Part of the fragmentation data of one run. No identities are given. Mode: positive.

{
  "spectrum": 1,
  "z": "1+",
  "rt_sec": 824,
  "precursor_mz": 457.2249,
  "moz": [172.060, 161.065, 160.063, 159.057, 146.045, 143.057, 133.066, 132.068, 131.058, 130.053, 117.047, 116.046, 115.043, 105.058],
  "rel_int": [68, 79, 633, 131, 120, 94, 84, 283, 76, 129, 303, 232, 999, 168]
}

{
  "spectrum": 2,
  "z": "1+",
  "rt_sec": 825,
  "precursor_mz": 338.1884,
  "moz": [204.066, 180.088, 158.058, 156.069, 144.068, 134.083, 130.052, 129.059, 123.088, 122.085, 121.076, 120.068, 117.045, 107.062],
  "rel_int": [74, 86, 78, 138, 164, 87, 163, 80, 167, 999, 80, 294, 78, 232]
}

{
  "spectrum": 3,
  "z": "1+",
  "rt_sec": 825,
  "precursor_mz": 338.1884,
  "moz": [217.073, 180.071, 167.061, 144.068, 131.056, 130.056, 129.057, 128.045, 127.041, 122.084, 121.077, 120.068, 115.043, 107.063],
  "rel_int": [236, 234, 383, 273, 237, 331, 687, 236, 294, 917, 234, 999, 363, 697]
}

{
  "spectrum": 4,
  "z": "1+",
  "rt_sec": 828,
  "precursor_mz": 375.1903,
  "moz": [316.132, 315.129, 215.077, 214.079, 177.071, 176.066, 168.098, 163.055, 162.051, 160.075, 158.057, 140.067, 122.093, 110.091],
  "rel_int": [223, 749, 115, 115, 208, 999, 127, 225, 592, 129, 193, 173, 141, 138]
}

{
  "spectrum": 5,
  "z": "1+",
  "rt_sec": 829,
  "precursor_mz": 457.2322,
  "moz": [296.178, 295.172, 202.077, 174.086, 172.071, 161.074, 160.071, 148.108, 137.111, 136.107, 136.067, 132.077, 122.093, 115.050],
  "rel_int": [52, 83, 29, 41, 33, 221, 999, 89, 30, 149, 21, 65, 22, 36]
}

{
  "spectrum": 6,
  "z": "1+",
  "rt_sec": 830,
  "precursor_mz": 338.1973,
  "moz": [206.092, 204.076, 193.082, 154.062, 152.064, 130.063, 128.056, 122.093, 120.076, 117.056, 116.048, 108.075, 107.069, 103.051],
  "rel_int": [220, 252, 244, 258, 264, 411, 393, 999, 839, 243, 269, 226, 517, 296]
}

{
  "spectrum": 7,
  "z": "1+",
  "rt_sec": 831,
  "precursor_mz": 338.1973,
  "moz": [217.083, 204.072, 191.066, 189.063, 168.073, 167.070, 154.058, 130.060, 128.055, 127.051, 120.074, 117.052, 115.047, 107.068],
  "rel_int": [353, 428, 410, 550, 376, 853, 562, 999, 679, 730, 630, 389, 355, 556]
}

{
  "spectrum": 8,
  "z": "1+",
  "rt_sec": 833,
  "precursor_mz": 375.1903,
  "moz": [344.168, 316.131, 315.131, 229.096, 214.079, 188.068, 177.071, 176.066, 163.058, 162.052, 158.059, 140.067, 130.062, 122.092],
  "rel_int": [139, 299, 982, 136, 173, 150, 167, 999, 176, 670, 327, 182, 143, 145]
}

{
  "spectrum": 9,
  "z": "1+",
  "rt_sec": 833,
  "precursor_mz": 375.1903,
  "moz": [199.055, 176.069, 170.051, 162.051, 161.047, 160.071, 158.085, 158.054, 153.057, 148.033, 133.049, 132.038, 115.048, 108.077],
  "rel_int": [121, 270, 110, 999, 136, 418, 141, 443, 136, 252, 168, 127, 120, 217]
}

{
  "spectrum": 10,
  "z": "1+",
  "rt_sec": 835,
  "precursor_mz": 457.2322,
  "moz": [457.238, 440.991, 295.171, 266.157, 212.100, 199.094, 186.078, 182.097, 161.073, 160.072, 148.108, 143.053, 136.107, 131.070],
  "rel_int": [50, 38, 38, 38, 43, 66, 35, 40, 345, 999, 97, 53, 116, 40]
}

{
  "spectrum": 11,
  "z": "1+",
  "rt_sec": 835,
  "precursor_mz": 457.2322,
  "moz": [210.080, 161.075, 160.072, 146.055, 145.061, 136.108, 134.094, 133.084, 132.079, 122.093, 117.056, 115.051, 107.066, 105.068],
  "rel_int": [68, 100, 999, 93, 82, 195, 59, 64, 130, 60, 96, 304, 61, 120]
}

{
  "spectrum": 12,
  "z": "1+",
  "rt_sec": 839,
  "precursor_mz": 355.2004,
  "moz": [204.078, 193.084, 184.070, 181.101, 180.099, 166.080, 165.076, 156.077, 150.087, 144.076, 138.086, 131.065, 130.061, 122.090],
  "rel_int": [180, 201, 188, 225, 999, 214, 263, 235, 160, 596, 211, 293, 488, 190]
}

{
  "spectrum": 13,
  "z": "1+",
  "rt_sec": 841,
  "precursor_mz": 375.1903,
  "moz": [257.111, 238.102, 193.076, 184.072, 169.071, 166.062, 152.054, 143.068, 132.036, 127.048, 117.051, 115.046, 106.059, 103.053],
  "rel_int": [343, 352, 634, 452, 382, 388, 652, 999, 622, 385, 486, 699, 463, 700]
}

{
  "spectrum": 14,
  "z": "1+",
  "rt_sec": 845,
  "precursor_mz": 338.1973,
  "moz": [209.112, 208.110, 206.092, 180.094, 156.079, 152.068, 145.081, 144.078, 131.071, 130.064, 129.065, 123.099, 122.095, 120.080],
  "rel_int": [71, 124, 98, 83, 108, 70, 85, 264, 76, 129, 91, 169, 999, 140]
}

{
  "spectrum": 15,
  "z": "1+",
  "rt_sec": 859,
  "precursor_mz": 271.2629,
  "moz": [259.107, 257.099, 256.096, 217.088, 209.924, 209.872, 189.058, 165.063, 144.078, 143.070, 139.956, 109.098, 103.080, 102.043],
  "rel_int": [387, 344, 345, 515, 334, 334, 461, 721, 451, 650, 387, 509, 430, 999]
}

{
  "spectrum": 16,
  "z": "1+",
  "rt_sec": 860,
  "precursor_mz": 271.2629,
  "moz": [269.100, 256.102, 255.090, 230.085, 228.071, 217.117, 217.088, 203.073, 168.071, 164.046, 144.079, 139.049, 127.046, 117.067],
  "rel_int": [329, 510, 279, 878, 299, 230, 374, 788, 999, 271, 538, 448, 242, 419]
}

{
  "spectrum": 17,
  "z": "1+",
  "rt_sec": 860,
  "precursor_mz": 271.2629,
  "moz": [259.829, 242.068, 228.083, 217.077, 214.865, 205.097, 205.064, 189.070, 186.043, 163.043, 150.039, 140.056, 116.054, 100.948],
  "rel_int": [170, 502, 332, 269, 140, 130, 289, 149, 550, 140, 999, 339, 181, 669]
}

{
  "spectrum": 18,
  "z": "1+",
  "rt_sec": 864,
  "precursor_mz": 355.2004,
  "moz": [234.123, 220.110, 208.109, 192.077, 181.092, 180.099, 172.072, 168.079, 156.077, 144.079, 138.088, 130.065, 129.068, 122.097],
  "rel_int": [154, 155, 145, 151, 149, 999, 276, 299, 261, 378, 190, 367, 291, 145]
}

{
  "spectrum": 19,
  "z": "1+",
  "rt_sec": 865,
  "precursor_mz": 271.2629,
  "moz": [255.086, 246.132, 242.082, 231.082, 230.095, 230.071, 228.077, 222.093, 218.094, 214.074, 175.874, 144.077, 117.092, 104.075],
  "rel_int": [228, 378, 377, 243, 230, 296, 265, 271, 611, 278, 333, 999, 225, 276]
}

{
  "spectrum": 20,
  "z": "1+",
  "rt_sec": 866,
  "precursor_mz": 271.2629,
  "moz": [237.210, 214.067, 205.121, 205.072, 203.074, 202.073, 201.063, 189.072, 170.093, 168.068, 153.048, 128.053, 103.984, 100.029],
  "rel_int": [310, 468, 138, 399, 434, 147, 443, 250, 708, 598, 218, 804, 514, 999]
}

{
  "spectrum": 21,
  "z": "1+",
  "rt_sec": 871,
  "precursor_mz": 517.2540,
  "moz": [517.249, 313.186, 241.131, 212.101, 202.082, 196.072, 174.087, 166.120, 162.088, 161.074, 160.073, 154.120, 148.070, 133.048],
  "rel_int": [89, 153, 82, 51, 65, 54, 66, 158, 154, 153, 999, 163, 44, 51]
}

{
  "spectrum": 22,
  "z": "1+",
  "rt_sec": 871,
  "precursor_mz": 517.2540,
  "moz": [224.103, 166.119, 162.085, 161.078, 160.072, 154.120, 147.064, 136.109, 134.060, 133.077, 132.078, 116.050, 115.052, 105.067],
  "rel_int": [56, 74, 101, 207, 999, 56, 93, 52, 51, 53, 127, 59, 137, 53]
}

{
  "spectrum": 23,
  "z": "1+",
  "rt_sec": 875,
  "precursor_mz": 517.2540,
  "moz": [517.247, 314.193, 313.186, 184.072, 174.088, 166.123, 163.092, 162.089, 161.077, 160.073, 154.121, 148.073, 132.078, 109.028],
  "rel_int": [114, 50, 53, 81, 55, 93, 42, 168, 211, 999, 260, 48, 46, 50]
}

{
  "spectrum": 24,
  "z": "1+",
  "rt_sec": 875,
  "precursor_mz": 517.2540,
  "moz": [172.073, 166.118, 162.088, 161.079, 160.074, 159.068, 147.064, 146.061, 136.107, 134.092, 132.078, 117.057, 116.054, 115.054],
  "rel_int": [58, 62, 62, 209, 999, 56, 51, 137, 58, 50, 122, 57, 65, 62]
}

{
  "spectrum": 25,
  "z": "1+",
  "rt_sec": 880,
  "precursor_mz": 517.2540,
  "moz": [517.250, 346.131, 313.192, 174.086, 166.121, 162.089, 161.075, 160.073, 154.118, 148.110, 146.058, 134.055, 132.077, 115.052],
  "rel_int": [100, 58, 115, 56, 112, 77, 276, 999, 200, 63, 135, 73, 120, 65]
}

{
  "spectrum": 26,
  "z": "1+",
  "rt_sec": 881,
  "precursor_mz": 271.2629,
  "moz": [243.093, 231.099, 228.084, 216.088, 204.075, 202.072, 191.065, 188.053, 167.936, 167.068, 166.096, 164.060, 141.940, 139.050],
  "rel_int": [411, 215, 322, 999, 205, 383, 215, 299, 266, 407, 343, 193, 408, 492]
}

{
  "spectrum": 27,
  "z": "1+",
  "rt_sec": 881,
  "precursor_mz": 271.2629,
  "moz": [241.070, 228.080, 227.975, 204.070, 203.068, 201.056, 188.059, 177.057, 167.074, 164.040, 155.982, 154.058, 140.042, 138.919],
  "rel_int": [412, 238, 193, 493, 536, 238, 489, 999, 206, 313, 369, 710, 453, 221]
}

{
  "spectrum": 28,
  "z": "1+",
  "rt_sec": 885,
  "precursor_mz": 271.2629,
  "moz": [243.086, 231.094, 230.099, 229.090, 228.084, 217.091, 214.198, 209.866, 204.074, 200.909, 188.925, 179.076, 154.072, 117.085],
  "rel_int": [249, 287, 220, 307, 524, 999, 263, 257, 317, 209, 286, 209, 361, 458]
}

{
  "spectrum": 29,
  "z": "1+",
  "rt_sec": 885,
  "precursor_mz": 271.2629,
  "moz": [255.093, 231.094, 217.082, 215.065, 204.084, 194.094, 185.010, 176.056, 170.091, 166.067, 154.057, 153.069, 132.026, 115.051],
  "rel_int": [371, 495, 745, 737, 366, 575, 420, 359, 443, 467, 999, 367, 975, 398]
}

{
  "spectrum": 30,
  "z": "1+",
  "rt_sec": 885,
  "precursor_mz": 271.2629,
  "moz": [244.092, 229.076, 228.087, 214.062, 202.073, 191.068, 190.063, 177.053, 175.054, 153.068, 151.077, 151.043, 140.061, 139.053],
  "rel_int": [126, 154, 132, 999, 462, 166, 273, 140, 280, 284, 126, 495, 191, 144]
}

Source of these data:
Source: Mostuea brunonis
Instrument: Agilent 6530 QTOF
Preparation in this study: Stem alkaloid extract analysed on an Agilent 6530 QTOF.
Sample: method: Agilent 6530 QTOF; extract: alkaloid extract; material: stem
Title: Mostuea brunonis stem alkaloid extract
Accession: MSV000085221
